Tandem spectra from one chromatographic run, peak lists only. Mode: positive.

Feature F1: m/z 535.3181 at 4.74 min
m/z I
99.043 17
165.086 17
184.080 22
193.113 17
207.098 18
213.097 19
279.157 20
291.164 19
295.153 17
309.164 26
311.196 24
335.195 24
374.235 17
433.258 18
435.229 17
504.290 18
533.306 75
535.324 100

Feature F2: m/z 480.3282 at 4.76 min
m/z I
85.028 15
93.068 5
99.080 7
105.069 4
107.085 4
123.042 8
129.067 5
144.099 6
145.050 5
145.100 13
149.097 4
159.117 4
241.192 9
242.196 6
245.070 4
267.201 4
414.300 5
480.333 100

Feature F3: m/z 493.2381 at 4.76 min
m/z I
125.062 11
147.107 8
177.056 9
179.107 8
197.045 8
201.159 8
212.102 9
227.122 9
259.221 9
265.099 8
283.152 10
326.154 12
345.187 10
347.095 9
380.715 8
463.767 13
491.294 18
493.241 100

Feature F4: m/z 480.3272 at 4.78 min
m/z I
85.031 7
93.072 8
95.087 8
119.083 8
121.103 7
123.080 12
131.090 8
145.099 7
165.132 8
209.114 7
211.094 8
215.106 7
232.109 8
298.157 9
309.157 7
371.177 8
404.248 7
480.331 100

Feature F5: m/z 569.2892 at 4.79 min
m/z I
172.098 22
181.101 22
209.139 19
219.083 20
241.106 21
293.178 30
309.098 20
337.182 19
339.127 20
354.236 21
362.191 19
381.187 21
410.197 19
423.201 24
433.671 25
532.241 20
567.309 34
569.296 100

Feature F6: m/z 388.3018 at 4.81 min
m/z I
81.071 17
115.085 18
147.083 23
151.110 17
152.120 17
171.021 16
221.085 21
232.013 17
239.196 16
269.106 22
288.144 18
306.196 18
329.226 17
381.177 19
385.204 17
386.282 40
386.306 49
388.306 100

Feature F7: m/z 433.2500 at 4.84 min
m/z I
119.085 42
123.060 37
127.111 37
145.105 34
147.165 43
215.173 35
227.176 38
233.100 37
235.096 42
241.149 34
243.127 38
245.087 37
249.151 37
289.091 41
307.232 43
327.004 35
414.303 100
415.302 48

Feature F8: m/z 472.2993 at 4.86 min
m/z I
223.094 13
228.090 12
241.085 10
253.146 14
254.088 12
265.100 16
275.124 13
284.162 10
287.168 12
319.209 15
342.680 12
397.264 17
415.288 12
422.245 12
425.243 12
454.297 18
461.151 11
472.306 100

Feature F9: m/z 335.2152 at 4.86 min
m/z I
100.096 14
121.101 15
179.105 13
185.024 15
199.066 19
229.137 14
257.100 14
258.209 17
261.197 19
264.102 14
272.889 14
281.032 15
299.201 16
316.665 18
321.700 18
333.174 19
333.207 17
335.219 100

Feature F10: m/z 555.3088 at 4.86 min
m/z I
175.148 33
217.165 24
255.096 28
265.080 25
269.126 24
272.107 26
328.096 25
328.771 33
330.170 25
339.286 24
359.202 25
367.203 25
395.201 38
414.234 26
452.248 25
553.307 68
553.336 64
555.314 100

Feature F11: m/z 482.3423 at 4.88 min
m/z I
93.912 9
121.103 10
123.037 11
144.096 9
145.049 9
181.128 13
231.207 12
233.081 10
281.122 10
365.088 11
420.332 11
422.236 10
465.351 10
471.186 9
479.222 14
479.296 9
480.296 9
482.349 100

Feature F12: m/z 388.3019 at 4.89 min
m/z I
97.053 15
99.080 16
145.037 15
150.071 17
151.076 16
173.109 16
180.092 20
207.080 18
242.094 22
243.214 16
274.893 15
293.217 22
334.654 21
371.240 15
373.188 16
386.222 17
386.292 29
388.305 100

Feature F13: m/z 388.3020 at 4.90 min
m/z I
85.029 20
101.059 10
147.042 9
192.140 9
197.077 10
204.117 9
210.155 10
274.154 13
279.143 12
293.128 10
295.164 9
307.128 15
314.169 10
327.181 10
328.115 11
383.172 11
386.215 11
388.308 100

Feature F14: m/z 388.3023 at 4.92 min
m/z I
85.029 7
86.033 4
97.101 6
135.079 4
145.054 5
160.016 4
191.175 5
228.133 4
249.054 4
259.164 4
260.152 4
271.201 4
278.099 5
301.133 4
311.220 7
329.238 4
360.200 4
388.306 100

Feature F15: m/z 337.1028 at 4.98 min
m/z I
81.075 15
110.099 11
168.140 14
199.094 12
201.001 14
245.199 12
247.187 13
269.237 15
272.205 12
281.146 12
287.121 12
289.193 11
311.063 15
313.195 13
323.108 11
329.165 15
335.225 33
337.103 100

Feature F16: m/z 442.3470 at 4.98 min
m/z I
85.022 15
127.113 14
161.056 12
162.109 12
245.084 15
245.221 13
257.157 14
275.098 15
310.203 14
335.121 13
335.183 12
367.710 13
378.260 13
389.214 13
394.168 14
424.338 13
440.371 12
442.351 100

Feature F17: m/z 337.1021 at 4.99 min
m/z I
133.098 19
156.118 14
179.105 14
190.097 25
211.115 19
214.135 15
232.095 16
246.089 17
247.087 16
263.087 15
263.200 16
275.081 17
280.145 16
291.164 16
331.191 17
335.204 21
335.228 16
337.103 100

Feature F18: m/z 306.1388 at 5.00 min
m/z I
113.064 71
147.093 46
165.092 46
174.074 57
201.112 55
203.127 48
221.118 43
229.008 45
229.192 52
230.046 48
237.107 55
243.059 48
260.181 46
269.917 45
278.075 54
287.200 46
298.148 68
304.276 100

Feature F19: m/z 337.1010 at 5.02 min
m/z I
109.102 23
124.104 15
136.047 18
155.107 24
162.071 16
189.101 17
245.078 16
266.190 16
279.189 16
286.096 20
292.236 16
304.189 16
319.133 25
319.180 20
322.973 16
327.167 20
335.217 44
337.104 100

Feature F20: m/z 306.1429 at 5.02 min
m/z I
109.067 62
109.098 62
113.061 96
114.061 100
148.061 58
153.089 69
165.023 69
187.113 79
191.095 79
217.077 69
223.092 54
250.139 67
257.129 73
260.133 71
287.130 83
288.205 75
295.136 67
304.175 56

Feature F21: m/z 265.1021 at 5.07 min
m/z I
167.109 9
172.080 13
183.004 15
183.103 11
191.032 14
227.101 17
239.089 9
241.076 10
245.122 8
246.233 16
247.083 10
247.130 13
249.144 10
265.104 100

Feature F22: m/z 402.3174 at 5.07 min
m/z I
85.028 77
146.051 77
150.140 64
163.074 70
177.119 73
181.123 91
189.151 80
209.048 70
245.065 66
315.142 100
317.843 77
325.231 75
343.001 68
369.232 64
370.672 64
375.692 73
391.197 98
400.206 73

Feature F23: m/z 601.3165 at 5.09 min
m/z I
123.080 33
125.056 21
151.076 21
163.071 28
189.114 24
221.091 22
227.124 100
317.066 20
323.181 22
327.113 34
395.215 24
397.218 31
413.214 62
414.214 29
415.233 31
583.313 94
584.306 23
599.320 37

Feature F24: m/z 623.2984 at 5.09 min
m/z I
139.108 8
169.100 7
190.171 7
209.078 16
221.171 8
227.121 9
249.076 7
307.142 8
308.186 11
337.109 8
437.218 10
437.228 11
495.262 8
620.385 10
621.315 13
621.373 8
621.425 17
623.306 100

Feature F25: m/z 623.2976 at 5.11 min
m/z I
167.106 9
211.132 12
212.100 9
227.122 12
251.059 9
277.183 9
283.116 10
331.202 8
338.109 9
350.220 9
370.208 9
393.994 10
437.206 13
438.210 11
481.308 8
518.540 11
621.388 9
623.303 100

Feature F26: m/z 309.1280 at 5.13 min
m/z I
97.100 5
113.058 4
119.086 4
135.086 4
171.098 5
173.066 4
190.133 5
199.142 4
209.049 10
210.051 4
245.069 10
246.079 6
254.097 4
263.079 17
291.189 12
298.141 4
307.154 7
309.131 100

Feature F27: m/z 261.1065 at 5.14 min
m/z I
113.067 18
158.929 10
191.018 23
195.171 17
204.073 13
207.143 27
208.113 23
221.055 15
221.126 12
225.059 14
225.151 17
243.127 13
261.108 100

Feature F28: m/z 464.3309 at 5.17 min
m/z I
93.070 22
142.991 12
157.045 12
158.054 11
167.054 12
178.125 13
215.077 12
240.232 11
244.065 12
265.104 12
274.170 19
300.155 12
358.244 15
446.309 12
454.813 13
462.317 14
462.729 12
464.334 100

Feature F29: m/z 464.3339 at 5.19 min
m/z I
107.085 12
183.092 14
219.176 17
240.235 13
243.207 12
278.144 15
286.284 11
303.199 14
317.029 15
325.097 14
332.140 14
352.178 11
364.219 12
386.651 11
399.276 11
423.878 15
462.318 16
464.335 100

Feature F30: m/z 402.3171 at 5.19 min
m/z I
85.004 27
137.091 26
145.050 31
171.060 24
183.173 23
188.114 34
189.052 26
193.073 24
223.097 23
246.141 25
261.109 30
263.092 28
286.092 24
297.672 23
315.192 26
385.747 25
400.301 29
402.319 100

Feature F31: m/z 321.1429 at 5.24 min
m/z I
97.099 22
125.079 19
147.141 22
171.042 20
189.115 19
227.056 38
227.127 34
240.222 25
245.065 28
245.099 20
247.078 20
256.225 23
263.077 20
277.112 20
298.140 20
301.102 26
319.218 23
321.144 100

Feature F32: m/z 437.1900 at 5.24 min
m/z I
183.140 17
189.112 16
199.063 16
227.085 17
230.084 18
240.218 18
245.143 17
284.138 19
302.101 18
303.230 26
370.222 22
373.198 19
387.180 18
390.176 19
393.254 17
402.174 20
435.263 18
437.192 100

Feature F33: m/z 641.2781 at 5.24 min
m/z I
193.118 22
221.096 18
227.130 47
228.134 26
237.176 18
245.069 30
263.074 26
283.082 18
285.106 27
325.144 18
395.239 18
453.178 30
471.188 32
531.263 19
562.259 19
638.416 26
639.341 40
641.281 100

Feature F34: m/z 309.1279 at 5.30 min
m/z I
95.085 4
132.057 5
142.072 3
143.111 3
176.011 3
176.103 3
195.133 3
221.192 3
226.103 3
240.996 3
247.031 3
263.077 5
273.133 3
276.106 4
291.201 6
293.216 4
307.155 3
309.132 100

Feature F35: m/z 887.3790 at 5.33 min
m/z I
165.089 18
189.113 19
251.122 24
370.116 21
370.289 19
405.184 23
438.396 19
485.261 19
569.342 20
581.303 19
738.783 19
793.499 18
866.418 19
867.516 19
881.945 26
885.428 24
885.512 18
887.392 100

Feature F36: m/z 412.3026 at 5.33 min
m/z I
107.085 17
121.101 19
131.054 21
146.061 27
147.086 21
153.129 17
178.131 18
203.088 24
227.131 21
269.181 17
356.095 21
365.095 19
376.283 18
383.050 18
384.888 18
393.259 19
394.742 21
412.308 100

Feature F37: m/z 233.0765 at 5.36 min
m/z I
105.036 14
145.018 20
172.030 16
172.075 21
187.958 14
188.084 15
190.984 17
191.139 15
207.054 19
210.952 16
211.129 12
215.041 14
225.040 12
233.078 100

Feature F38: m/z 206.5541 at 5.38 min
m/z I
105.033 100
105.059 9
106.028 15
106.035 9
146.072 13
149.094 11
160.972 7
160.991 8
161.048 9
161.994 9
170.958 10
179.000 19
192.968 12
195.047 11
197.010 13
198.016 8
202.016 9
204.055 14

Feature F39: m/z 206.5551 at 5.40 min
m/z I
104.986 5
105.034 100
106.037 28
160.992 29
165.970 10
165.993 9
176.965 6
179.003 22
179.985 8
186.049 16
195.049 36
197.012 22
204.053 24
205.002 11

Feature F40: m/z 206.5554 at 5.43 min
m/z I
105.034 100
105.061 9
106.037 18
119.078 9
151.068 5
160.988 17
161.972 10
173.119 12
179.003 30
179.996 9
186.041 13
195.029 11
195.048 21
195.094 11
197.013 39
204.055 10

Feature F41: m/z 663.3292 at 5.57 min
m/z I
227.124 22
235.057 14
249.110 14
250.103 17
251.201 13
255.117 18
273.139 14
275.158 15
376.684 13
414.682 13
416.213 16
460.286 15
475.250 15
528.096 13
616.643 15
653.363 13
661.370 28
663.335 100

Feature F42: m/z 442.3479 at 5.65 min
m/z I
85.029 15
89.061 8
97.067 11
129.090 8
143.104 10
144.102 8
146.054 8
169.081 9
175.077 8
191.125 8
193.157 8
213.157 9
348.202 8
388.303 8
403.130 8
407.319 8
425.200 10
442.353 100

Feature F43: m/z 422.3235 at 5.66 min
m/z I
114.090 21
151.112 28
163.112 22
181.120 24
183.068 27
235.124 20
246.030 23
247.087 21
254.152 21
283.171 21
320.183 21
320.284 22
341.159 20
355.190 21
372.196 24
394.192 26
403.066 23
422.326 100

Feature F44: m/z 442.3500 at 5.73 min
m/z I
85.027 11
107.063 10
144.098 9
215.018 9
215.079 8
219.205 8
240.096 10
298.161 10
314.167 9
385.262 9
410.258 11
423.325 14
425.256 14
425.299 9
429.295 9
436.092 10
440.273 10
442.351 100

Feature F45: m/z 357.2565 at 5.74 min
m/z I
117.078 19
125.042 17
155.000 23
165.127 18
175.116 37
189.098 17
215.176 17
217.136 19
227.142 19
231.058 17
287.282 19
308.115 19
311.157 18
315.163 20
333.252 17
335.156 19
355.684 21
357.257 100

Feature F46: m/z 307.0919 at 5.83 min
m/z I
100.086 44
119.082 32
129.024 42
129.055 53
163.075 52
179.107 45
189.114 44
190.044 39
190.088 39
227.055 44
227.097 50
271.167 40
281.091 45
288.241 40
291.189 100
291.214 84
298.147 44
307.092 98

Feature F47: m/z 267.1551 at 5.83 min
m/z I
125.129 22
134.177 22
137.135 23
155.049 33
173.090 24
195.132 21
197.107 27
205.124 24
213.188 27
223.190 23
225.070 22
241.118 22
249.143 23
250.144 23
255.092 33
256.133 35
259.086 25
267.154 100

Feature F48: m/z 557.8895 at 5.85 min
m/z I
87.043 17
206.104 17
227.127 23
233.079 20
265.143 17
293.206 19
305.189 23
317.168 23
320.179 18
323.097 20
347.217 17
374.322 36
392.804 17
421.143 19
514.749 19
540.228 19
556.303 23
557.894 100

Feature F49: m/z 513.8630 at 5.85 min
m/z I
171.096 17
209.114 16
227.126 17
251.014 15
326.694 15
371.212 16
386.327 19
389.244 21
405.652 15
407.278 18
411.077 16
423.193 20
446.518 19
488.261 16
502.857 21
503.377 18
511.299 15
513.868 100

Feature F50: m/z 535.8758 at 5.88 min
m/z I
99.058 12
112.076 12
133.100 14
217.008 12
224.136 13
233.075 20
283.226 14
305.147 13
318.109 16
409.222 12
423.755 17
481.246 12
488.816 13
516.359 17
525.397 16
533.352 13
533.374 12
535.883 100

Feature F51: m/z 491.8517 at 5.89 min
m/z I
133.084 100
149.092 52
153.126 44
193.203 44
242.118 48
277.125 47
282.315 70
300.207 44
351.169 50
375.884 56
402.330 47
411.291 48
426.316 45
442.185 45
485.558 45
487.992 53
489.280 83
489.354 68

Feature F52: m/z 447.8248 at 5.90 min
m/z I
189.049 33
193.151 31
212.096 28
213.112 34
238.103 28
249.109 43
289.165 30
295.166 29
305.123 30
314.171 31
328.084 28
370.212 33
402.182 36
402.334 31
429.183 31
446.174 42
446.321 31
447.824 100

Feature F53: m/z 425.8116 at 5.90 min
m/z I
104.108 53
111.081 49
119.080 54
139.145 49
211.128 51
241.976 53
277.212 56
297.168 77
319.054 49
353.128 51
357.143 100
403.129 49
405.157 56
405.347 58
409.246 56
423.170 58
423.291 56
424.177 60

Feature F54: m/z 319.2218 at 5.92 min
m/z I
105.030 14
151.012 17
168.036 19
184.123 10
209.148 17
245.140 19
277.073 9
279.188 8
298.168 24
301.215 14
302.218 33
311.167 10
317.154 15
319.225 100

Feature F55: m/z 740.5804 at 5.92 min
m/z I
97.031 10
143.106 12
175.079 10
227.163 9
251.074 14
286.921 11
311.108 11
322.235 15
335.663 9
365.141 17
387.200 9
462.352 10
476.434 14
493.299 10
516.327 10
625.342 9
737.453 15
740.587 100

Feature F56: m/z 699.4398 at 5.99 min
m/z I
153.133 6
159.117 7
178.090 7
191.105 6
261.032 6
265.185 6
393.258 6
405.167 5
427.236 7
428.329 6
563.794 6
637.402 7
682.429 6
695.404 6
696.413 12
697.426 16
697.579 6
699.442 100

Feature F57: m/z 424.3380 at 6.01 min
m/z I
95.058 19
110.030 17
121.066 17
123.081 22
139.153 18
149.128 22
189.107 19
271.164 19
322.310 100
323.282 19
323.313 27
352.133 26
362.140 21
389.166 18
405.120 18
405.165 33
406.175 21
424.342 76

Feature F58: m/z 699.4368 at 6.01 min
m/z I
179.110 10
235.065 12
290.186 11
297.147 10
357.212 10
456.232 10
458.285 9
495.283 10
511.331 9
557.364 9
573.163 10
642.324 9
654.820 11
666.378 11
695.430 11
697.421 12
697.439 14
699.445 100

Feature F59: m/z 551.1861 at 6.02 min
m/z I
93.067 26
95.081 23
106.037 25
125.098 21
143.111 22
145.102 21
149.009 23
149.058 100
193.081 42
279.232 22
317.179 28
341.107 45
421.074 22
423.759 22
467.170 21
518.289 23
548.373 27
549.343 39

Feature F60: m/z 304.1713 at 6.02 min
m/z I
106.033 19
113.060 100
130.101 17
133.100 22
139.143 16
181.050 15
200.107 19
219.120 26
220.100 24
239.198 24
256.082 22
267.230 15
280.938 19
283.149 18
285.244 17
287.125 24
287.201 22
293.148 26

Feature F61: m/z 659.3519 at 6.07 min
m/z I
157.094 7
161.149 7
229.142 7
239.095 8
261.127 7
317.213 28
321.250 8
365.135 100
366.141 25
367.134 7
424.187 8
435.242 8
490.263 11
507.749 7
561.298 8
613.248 8
648.265 7
659.356 12

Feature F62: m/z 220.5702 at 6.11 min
m/z I
93.000 30
105.034 100
106.037 18
111.079 17
113.056 19
129.071 25
133.975 16
160.990 26
161.994 19
163.077 38
178.995 20
197.014 66
208.001 16
209.067 33
209.105 26
209.125 21
215.021 84
218.084 25

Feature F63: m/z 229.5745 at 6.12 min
m/z I
105.033 100
106.037 17
121.101 19
148.975 8
160.992 18
168.972 25
179.002 18
197.013 31
201.156 13
201.999 5
204.970 20
207.057 16
209.065 22
215.028 14
218.069 21
228.074 27

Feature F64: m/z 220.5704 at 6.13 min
m/z I
81.032 15
105.033 100
146.972 18
149.993 17
160.991 48
163.074 15
164.133 14
174.182 15
179.000 14
185.127 15
191.142 14
197.014 41
200.973 14
209.066 57
212.982 16
215.021 89
216.021 16
218.069 19

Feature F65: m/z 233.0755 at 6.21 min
m/z I
78.024 5
166.049 19
201.074 31
233.079 100

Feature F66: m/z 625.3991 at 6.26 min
m/z I
94.074 32
107.083 35
137.130 32
147.080 29
149.099 31
153.092 32
309.189 28
310.153 31
337.117 30
375.159 31
407.202 31
411.962 29
476.004 37
539.280 32
609.410 31
623.029 30
623.456 39
625.403 100

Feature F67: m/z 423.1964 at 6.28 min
m/z I
85.028 39
97.055 17
149.131 20
175.134 22
218.125 18
233.154 17
234.132 21
279.238 18
291.204 19
363.183 20
387.149 22
405.159 37
407.202 18
414.216 18
420.992 22
421.239 27
421.289 32
423.197 100

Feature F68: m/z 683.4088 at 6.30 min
m/z I
89.059 30
131.068 21
163.119 22
271.223 23
285.136 28
317.243 26
335.211 23
365.148 28
370.717 24
371.158 37
383.245 22
405.284 23
428.742 25
463.266 25
515.794 23
681.420 34
681.889 26
683.403 100

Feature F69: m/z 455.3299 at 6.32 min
m/z I
86.094 10
93.059 9
146.090 10
165.089 9
181.128 10
193.074 10
211.094 11
247.043 9
277.159 8
284.182 9
285.100 8
289.095 10
358.436 9
409.162 10
437.340 9
439.231 11
453.211 8
455.336 100

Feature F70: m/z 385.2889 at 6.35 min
m/z I
123.080 14
151.103 19
166.073 20
172.957 19
217.200 20
237.132 19
245.078 19
246.024 18
247.081 17
265.068 19
283.207 15
294.918 22
295.157 15
312.192 29
343.186 17
363.059 20
383.279 28
385.292 100

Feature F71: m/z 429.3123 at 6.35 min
m/z I
123.122 69
161.048 69
168.084 56
173.122 76
179.102 56
181.169 58
189.088 76
227.129 56
269.231 53
279.053 64
279.110 89
310.277 53
313.248 62
331.127 62
359.139 58
369.091 58
426.742 73
427.367 100

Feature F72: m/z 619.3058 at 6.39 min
m/z I
161.106 5
170.101 6
217.123 6
310.175 5
319.230 5
360.214 5
436.277 5
465.325 7
482.291 5
499.358 16
502.146 5
524.287 6
576.344 6
599.447 6
616.306 5
617.366 16
617.422 8
619.312 100

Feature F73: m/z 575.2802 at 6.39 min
m/z I
113.099 19
190.116 19
203.184 20
245.193 16
255.108 16
258.078 22
271.227 18
275.124 16
280.858 19
343.056 17
363.206 20
455.339 22
456.288 16
456.914 21
548.066 19
572.411 28
573.399 32
575.280 100

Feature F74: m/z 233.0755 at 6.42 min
m/z I
115.967 94
153.941 19
215.022 100

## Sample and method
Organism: Homo sapiens
Mass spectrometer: maXis
Sample: material: skin swab, armpit; time: Week 4; clinical group: healthy; method: reverse phase C18, positive ESI, Maxis Impact II
Project: Lululemon clothes study
Accession: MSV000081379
